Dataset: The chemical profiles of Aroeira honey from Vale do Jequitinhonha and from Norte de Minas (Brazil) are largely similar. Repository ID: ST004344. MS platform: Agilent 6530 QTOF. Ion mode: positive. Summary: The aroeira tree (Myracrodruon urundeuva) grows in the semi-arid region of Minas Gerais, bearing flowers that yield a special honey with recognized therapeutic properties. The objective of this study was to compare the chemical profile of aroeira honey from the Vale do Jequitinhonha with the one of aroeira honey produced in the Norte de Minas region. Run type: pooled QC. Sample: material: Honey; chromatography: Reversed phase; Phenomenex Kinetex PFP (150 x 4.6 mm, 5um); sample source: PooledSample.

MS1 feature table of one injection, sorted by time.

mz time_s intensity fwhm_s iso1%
521.162 685 2.0e3 4 -
365.107 685 1.9e3 7 -
483.166 685 1.9e3 5 -
209.149 685 1.7e3 4 -
271.087 685 1.6e3 7 -
423.073 685 1.4e3 2 -
252.057 685 1.3e3 4 -
398.114 685 1.3e3 3 -
191.139 685 1.3e3 7 -
287.144 685 1.3e3 7 -
149.090 685 1.3e3 3 -
106.038 685 1.2e3 5 -
384.185 685 1.2e3 5 -
147.979 685 1.2e3 4 -
451.148 685 1.2e3 3 -
441.799 685 1.2e3 30 -
244.936 685 1.1e3 5 -
180.992 685 1.1e3 4 -
243.056 685 1.1e3 3 -
287.016 685 1.1e3 4 -
221.025 685 1.1e3 4 -
367.064 685 4.0e3 10 -
210.965 685 3.6e3 5 -
220.023 685 3.5e3 5 -
255.115 685 3.5e3 5 -
377.084 685 3.4e3 4 34
225.013 685 3.2e3 5 -
375.070 685 3.1e3 5 -
559.114 685 3.0e3 3 -
597.309 685 2.9e3 4 30
414.267 685 2.8e3 8 -
255.087 685 2.8e3 5 -
190.997 685 2.2e3 4 -
334.143 685 2.1e3 5 -
262.974 685 2.1e3 5 -
227.012 685 2.0e3 3 -
263.117 685 2.0e3 5 -
209.005 685 1.9e3 4 -
575.087 685 1.8e3 4 -
293.129 685 1.7e3 11 -
